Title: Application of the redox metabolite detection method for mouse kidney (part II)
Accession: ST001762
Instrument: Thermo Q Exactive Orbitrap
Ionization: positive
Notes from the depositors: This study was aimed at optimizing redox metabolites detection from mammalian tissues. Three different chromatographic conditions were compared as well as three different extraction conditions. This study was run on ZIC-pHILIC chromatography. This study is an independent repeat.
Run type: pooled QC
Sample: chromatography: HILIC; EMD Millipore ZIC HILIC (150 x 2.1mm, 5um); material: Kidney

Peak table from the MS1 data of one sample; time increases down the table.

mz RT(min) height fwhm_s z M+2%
103.054 4.89 4.1e4 12 - -
129.066 4.89 3.8e4 18 - -
142.086 4.89 3.7e4 9 - -
156.102 4.89 3.5e4 7 - -
174.112 4.89 3.0e4 12 - -
318.191 4.91 1.2e5 25 - -
267.058 4.91 8.7e4 15 - -
241.999 4.91 5.2e4 27 - -
166.079 4.91 4.9e4 13 - -
210.050 4.91 4.9e4 13 - -
166.094 4.91 4.2e4 13 - -
138.102 4.91 3.3e4 9 - -
187.144 4.91 3.3e4 15 - -
245.076 4.94 2.2e5 22 - -
338.087 4.94 1.0e5 22 - -
149.060 4.94 7.8e4 27 - -
289.040 4.96 2.3e5 22 - -
249.101 4.96 8.8e4 42 - -
166.144 4.96 4.4e4 25 - -
131.049 4.96 4.0e4 16 - -
220.198 4.96 3.8e4 10 - -
237.169 4.96 3.4e4 12 - -
208.100 4.99 9.0e4 24 - -
160.060 4.99 7.6e4 21 - -
312.167 4.99 7.4e4 156 - -
205.097 4.99 7.0e4 18 - -
302.124 5.01 1.6e5 12 - -
289.175 5.01 9.4e4 25 - -
311.022 5.01 6.0e4 21 - -
417.238 5.01 4.0e4 33 - -
215.164 5.01 2.8e4 13 - -
276.180 5.04 2.0e5 25 - -
130.086 5.04 1.6e5 57 - -
201.087 5.04 1.2e5 39 - -
256.175 5.04 4.9e4 46 - -
214.191 5.04 3.5e4 9 - -
154.086 5.04 3.4e4 7 - -
229.154 5.06 2.2e5 22 - -
360.977 5.06 4.5e4 13 - -
246.110 5.06 4.3e4 15 - -
250.104 5.06 4.2e4 10 - -
284.149 5.06 4.0e4 42 - -
173.136 5.06 3.4e4 13 - -
139.075 5.06 3.4e4 15 - -
223.096 5.06 3.4e4 16 - -
272.149 5.09 3.7e4 21 - -
139.098 5.11 1.1e5 22 - -
332.279 5.11 5.0e4 91 - -
98.984 5.11 4.0e4 60 - -
212.149 5.11 3.3e4 19 - -
360.201 5.14 2.5e5 28 1 -
429.132 5.14 1.5e5 24 - -
137.054 5.14 1.1e5 19 - -
156.138 5.14 6.6e4 145 - -
223.034 5.14 4.9e4 21 - -
376.060 5.14 4.6e4 95 - -
109.101 5.14 4.6e4 94 - -
185.117 5.14 4.5e4 25 - -
212.212 5.14 4.3e4 48 - -
223.063 5.14 3.3e4 9 - -
255.091 5.16 8.8e4 19 - -
170.117 5.16 6.0e4 19 - -
221.059 5.16 5.2e4 33 - -
324.217 5.16 4.4e4 90 - -
158.081 5.16 3.9e4 9 - -
246.133 5.16 3.5e4 12 - -
275.258 5.16 3.2e4 18 - -
332.999 5.16 3.1e4 10 - -
201.052 5.19 2.7e5 21 - -
183.101 5.19 1.6e5 24 - -
137.090 5.19 1.5e5 15 - -
247.128 5.19 9.4e4 25 - -
130.122 5.19 7.6e4 19 - -
278.269 5.19 6.4e4 163 - -
201.160 5.19 6.0e4 73 - -
298.346 5.19 5.5e4 73 - -
146.027 5.19 5.1e4 21 - -
303.071 5.19 4.9e4 16 - -
332.185 5.19 4.0e4 28 - -
183.138 5.19 4.0e4 22 - -
142.086 5.19 3.9e4 13 - -
214.253 5.19 3.7e4 42 - -
400.306 5.19 3.6e4 15 - -
512.415 5.19 3.6e4 27 - -
210.135 5.21 1.1e5 18 - -
234.185 5.21 5.4e4 168 - -
197.153 5.21 5.3e4 101 - -
244.932 5.21 4.8e4 30 - -
304.899 5.21 4.1e4 22 - -
363.089 5.21 4.0e4 18 - -
173.153 5.21 3.5e4 15 - -
152.070 5.21 3.5e4 10 - -
273.084 5.24 2.5e5 16 - -
121.028 5.24 1.0e5 28 - -
164.037 5.24 9.5e4 21 - -
177.148 5.24 6.7e4 182 - -
234.918 5.24 5.7e4 28 - -
131.118 5.24 5.4e4 30 - -
169.097 5.24 5.1e4 21 - -
115.095 5.24 5.0e4 33 - -
185.153 5.24 4.6e4 33 - -
117.959 5.24 4.2e4 27 - -
231.097 5.24 3.9e4 22 - -
101.071 5.24 3.9e4 27 - -
205.118 5.24 3.7e4 33 - -
259.238 5.24 3.5e4 18 - -
120.065 5.26 7.7e4 66 - -
202.991 5.26 5.0e4 18 - -
229.216 5.26 4.7e4 91 - -
209.165 5.26 4.7e4 15 - -
284.149 5.26 4.6e4 33 - -
422.337 5.26 4.1e4 21 - -
312.362 5.26 3.9e4 31 - -
137.050 5.29 3.0e5 24 - -
362.086 5.29 3.0e5 22 - -
137.039 5.29 2.0e5 28 - -
137.037 5.29 1.3e5 16 - -
119.035 5.29 1.3e5 19 - -
322.910 5.29 7.1e4 72 - -
182.095 5.29 6.1e4 13 - -
296.063 5.29 4.7e4 16 - -
280.104 5.29 4.5e4 18 - -
193.122 5.29 4.4e4 34 - -
156.102 5.29 4.3e4 22 - -
127.112 5.29 4.1e4 34 - -
320.206 5.29 3.9e4 19 - -
164.128 5.29 3.2e4 24 - -
143.154 5.31 1.6e5 55 - -
137.088 5.31 1.5e5 18 - -
200.128 5.31 8.9e4 28 - -
196.060 5.31 7.9e4 28 - -
160.120 5.31 5.3e4 37 - -
268.190 5.31 4.7e4 103 - -
236.150 5.31 4.3e4 10 - -
75.093 5.31 3.8e4 13 - -
145.122 5.31 3.5e4 12 - -
163.112 5.31 3.1e4 13 - -
311.040 5.34 1.4e5 16 - -
181.009 5.34 1.4e5 22 - -
239.994 5.34 6.6e4 22 - -
400.887 5.34 5.4e4 34 - -
225.146 5.34 5.1e4 21 - -
241.112 5.34 4.5e4 18 - -
403.026 5.34 4.3e4 16 - -
123.964 5.34 3.4e4 10 - -
221.153 5.34 3.3e4 13 - -
160.025 5.36 9.7e4 24 - -
308.279 5.36 5.1e4 103 - -
292.284 5.36 4.2e4 15 - -
189.123 5.36 3.6e4 31 - -
178.086 5.39 6.1e4 16 - -
256.263 5.39 5.3e4 36 - -
410.969 5.39 5.2e4 18 - -
252.123 5.39 3.4e4 22 - -
223.096 5.39 3.2e4 12 - -
364.342 5.39 2.7e4 9 - -
217.191 5.41 7.8e4 104 - -
256.096 5.41 7.1e4 19 - -
228.097 5.41 6.6e4 22 - -
335.006 5.41 6.4e4 16 - -
196.133 5.41 5.1e4 120 - -
187.144 5.41 4.4e4 22 - -
360.977 5.41 3.2e4 6 - -
268.140 5.44 3.0e5 13 - -
173.092 5.44 1.6e5 21 - -
340.082 5.44 5.1e4 10 - -
145.170 5.44 3.4e4 16 - -
169.170 5.46 3.4e4 12 - -
353.106 5.49 3.1e5 11 - -
367.005 5.49 1.0e5 28 - -
316.188 5.49 3.7e4 9 - -
117.139 5.51 4.1e4 21 - -
238.200 5.51 3.7e4 22 - -
635.021 5.51 3.1e4 11 - -
226.025 5.54 2.7e5 27 - -
411.147 5.54 2.4e5 13 - -
129.066 5.54 5.7e4 25 - -
87.100 5.54 4.0e4 16 - -
478.389 5.54 3.6e4 11 - -
155.154 5.54 3.5e4 16 - -
931.849 5.54 3.5e4 13 - -
280.162 5.54 3.4e4 24 - -
142.086 5.54 3.2e4 9 - -
273.025 5.54 3.2e4 11 - -
321.042 5.56 1.8e5 18 - -
233.042 5.56 1.4e5 16 - -
298.114 5.56 1.3e5 21 - -
344.117 5.56 8.6e4 24 - -
144.096 5.56 7.2e4 15 - -
176.066 5.56 4.8e4 21 - -
464.144 5.56 4.5e4 18 - -
145.099 5.56 4.2e4 9 - -
132.097 5.56 3.6e4 9 - -
229.118 5.59 8.4e4 27 - -
408.188 5.59 7.6e4 24 - -
170.165 5.59 6.5e4 109 - -
228.207 5.59 6.3e4 54 - -
320.045 5.59 4.9e4 10 - -
111.055 5.59 4.5e4 19 - -
473.320 5.59 4.2e4 18 - -
239.050 5.61 6.6e4 18 - -
281.085 5.61 5.4e4 10 - -
493.350 5.61 4.6e4 16 - -
521.381 5.61 3.6e4 24 - -
248.007 5.61 3.6e4 16 - -
259.103 5.64 1.7e5 21 - -
241.999 5.64 9.5e4 19 - -
158.081 5.64 5.4e4 25 - -
265.179 5.64 5.1e4 60 - -
216.058 5.64 3.2e4 12 - -
316.086 5.66 1.9e5 18 - -
127.039 5.66 6.7e4 18 - -
378.137 5.66 6.5e4 12 - -
226.118 5.66 6.3e4 22 - -
155.118 5.66 6.1e4 119 - -
414.178 5.66 5.7e4 13 - -
319.139 5.66 5.5e4 18 - -
315.090 5.66 5.1e4 13 - -
287.221 5.66 4.1e4 63 - -
129.091 5.66 4.1e4 36 - -
232.129 5.69 7.3e4 21 - -
219.170 5.69 4.3e4 10 - -
166.144 5.69 3.9e4 15 - -
146.165 5.71 3.1e5 36 - -
200.032 5.71 1.5e5 16 - -
233.113 5.71 1.0e5 18 - -
251.000 5.71 1.0e5 81 - -
310.059 5.71 6.2e4 13 - -
233.174 5.71 5.3e4 125 - -
312.004 5.71 5.0e4 16 - -
355.116 5.71 4.7e4 61 - -
147.080 5.71 4.6e4 28 - -
115.112 5.71 4.4e4 10 - -
100.039 5.71 3.6e4 7 - -
162.067 5.73 2.1e5 18 - -
485.149 5.73 1.5e5 12 - -
162.130 5.73 9.7e4 15 - -
178.986 5.73 8.8e4 18 - -
166.047 5.73 7.7e4 16 - -
380.337 5.73 5.5e4 144 - -
74.060 5.73 5.2e4 12 - -
240.053 5.73 5.0e4 13 - -
234.149 5.73 4.6e4 84 - -
185.061 5.76 9.1e4 16 - -
327.141 5.76 8.8e4 18 - -
453.141 5.76 6.9e4 9 - -
142.123 5.76 6.3e4 120 - -
357.283 5.76 6.3e4 145 - -
332.185 5.76 5.0e4 10 - -
359.196 5.76 4.8e4 12 - -
611.184 5.76 4.5e4 30 - -
292.284 5.76 4.1e4 10 - -
163.073 5.78 2.6e5 12 - -
219.097 5.78 2.5e5 15 - -
144.065 5.78 2.0e5 16 - -
85.028 5.78 1.6e5 10 - -
212.164 5.78 9.0e4 13 - -
338.341 5.78 6.0e4 175 - -
186.160 5.78 5.4e4 63 - -
848.767 5.78 5.2e4 13 - -
427.108 5.81 1.8e5 25 - -
199.169 5.81 1.4e5 215 - -
252.159 5.81 1.2e5 110 - -
250.051 5.81 7.5e4 27 - -
474.120 5.81 7.2e4 10 - -
463.147 5.81 6.7e4 54 - -
105.954 5.81 6.5e4 147 - -
153.127 5.81 5.2e4 118 - -
184.063 5.81 4.6e4 7 - -
452.138 5.83 3.0e5 15 - -
137.040 5.83 2.9e5 9 - -
141.066 5.83 1.9e5 10 - -
561.155 5.83 1.0e5 18 - -
362.217 5.83 7.9e4 18 - -
664.461 5.83 7.0e4 18 - -
389.090 5.83 6.6e4 16 - -
262.143 5.83 5.4e4 10 - -
417.238 5.83 5.1e4 45 - -
277.179 5.83 4.9e4 10 - -
179.064 5.83 4.6e4 55 - -
270.217 5.83 4.2e4 13 - -
137.051 5.86 3.1e5 21 - -
162.084 5.86 3.1e5 4 - -
205.120 5.86 1.9e5 19 - -
399.346 5.86 9.6e4 27 - -
394.352 5.86 8.6e4 13 - -
246.032 5.86 8.6e4 19 - -
284.098 5.86 6.7e4 13 - -
260.149 5.86 6.6e4 7 - -
236.113 5.86 5.5e4 120 - -
102.055 5.86 5.4e4 13 - -
373.061 5.88 3.0e5 21 - -
130.086 5.88 2.9e5 24 - -
186.112 5.88 2.3e5 19 - -
85.028 5.88 2.3e5 7 - -
137.088 5.88 8.4e4 18 - -
620.437 5.88 7.7e4 206 - -
278.268 5.88 7.4e4 16 - -
109.101 5.88 6.6e4 19 - -
358.191 5.88 6.5e4 13 - -
270.084 5.91 3.2e5 22 - -
202.118 5.91 3.0e5 22 - -
193.154 5.91 2.8e5 10 - -
342.177 5.91 2.4e5 18 - -
267.133 5.91 2.0e5 13 - -
119.035 5.91 1.3e5 21 - -
102.091 5.91 1.1e5 25 - -
73.065 5.91 8.9e4 131 - -
294.227 5.91 8.8e4 199 - -
226.097 5.91 6.7e4 45 - -
372.151 5.93 3.2e5 22 - -
115.964 5.93 1.2e5 22 - -
421.322 5.93 7.5e4 52 - -
238.180 5.93 7.0e4 117 - -
101.060 5.93 6.9e4 34 - -
248.112 5.93 5.2e4 121 - -
85.028 5.96 2.1e5 9 - -
313.143 5.96 1.5e5 391 - -
127.072 5.96 1.4e5 22 - -
285.082 5.96 7.0e4 10 - -
401.058 5.96 7.0e4 18 - -
376.059 5.96 6.0e4 9 - -
91.769 5.96 5.0e4 15 - -
118.097 5.98 2.5e5 21 - -
418.119 5.98 2.1e5 25 - -
372.065 5.98 1.9e5 73 - -
395.043 5.98 1.4e5 25 - -
246.108 5.98 1.3e5 18 - -
162.099 5.98 1.0e5 15 - -
329.025 5.98 9.7e4 12 - -
137.003 5.98 8.8e4 16 - -
135.080 6.01 8.9e4 34 - -
106.086 6.01 8.8e4 34 - -
141.091 6.01 7.8e4 372 - -
309.049 6.01 7.0e4 25 - -
417.123 6.01 6.8e4 18 - -
82.014 6.01 6.1e4 10 - -
118.101 6.03 2.3e5 6 - -
118.073 6.03 1.8e5 21 - -
321.201 6.03 1.6e5 12 - -
117.102 6.03 1.4e5 16 - -
218.113 6.03 1.1e5 49 - -
616.177 6.03 1.1e5 124 - -
350.326 6.03 1.0e5 25 - -
415.211 6.03 8.0e4 73 - -
473.178 6.03 7.4e4 16 - -
611.184 6.03 7.4e4 19 - -
177.148 6.03 7.1e4 19 - -
176.139 6.06 2.2e5 19 - -
434.334 6.06 1.2e5 31 - -
251.000 6.06 1.2e5 31 - -
261.242 6.06 1.0e5 37 - -
213.159 6.06 9.6e4 39 - -
229.199 6.06 8.4e4 52 - -
288.192 6.06 7.7e4 13 - -
409.183 6.08 1.7e5 31 - -
117.091 6.08 8.9e4 67 - -
576.410 6.08 8.8e4 45 - -
180.159 6.08 5.3e4 25 - -
151.062 6.11 2.9e5 18 - -
104.053 6.11 1.4e5 16 - -
191.175 6.11 1.4e5 21 - -
257.147 6.11 1.3e5 9 - -
173.056 6.11 1.1e5 28 - -
140.068 6.11 9.8e4 15 - -
172.169 6.11 9.6e4 28 - -
371.315 6.11 9.5e4 102 - -
159.149 6.11 8.0e4 39 - -
449.366 6.11 7.8e4 24 - -
157.133 6.11 7.6e4 15 - -
136.105 6.11 7.5e4 19 - -
98.984 6.11 6.3e4 49 - -
159.157 6.11 4.6e4 69 - -
279.159 6.13 2.4e5 400 - -
172.060 6.13 1.6e5 22 - -
374.063 6.13 1.5e5 167 - -
902.814 6.13 8.2e4 24 - -
157.122 6.13 7.6e4 46 - -
224.185 6.13 5.3e4 30 - -
118.074 6.15 2.5e5 10 - -
118.069 6.15 1.6e5 15 - -
139.112 6.15 1.0e5 64 - -
102.055 6.15 9.3e4 34 - -
488.357 6.15 9.1e4 30 - -
250.188 6.15 6.4e4 42 - -
867.190 6.15 6.4e4 24 - -
394.352 6.15 5.7e4 102 - -
74.060 6.15 4.0e4 40 - -
118.078 6.18 2.9e5 16 - -
152.054 6.18 2.5e5 13 - -
158.096 6.18 2.2e5 400 - -
234.144 6.18 1.2e5 18 - -
444.332 6.18 9.5e4 15 - -
357.283 6.18 8.0e4 63 - -
174.112 6.18 7.2e4 16 - -
125.096 6.18 6.6e4 15 - -
617.179 6.18 5.3e4 46 - -
526.431 6.18 4.7e4 69 - -
528.034 6.18 4.3e4 12 - -
82.014 6.18 3.9e4 30 - -
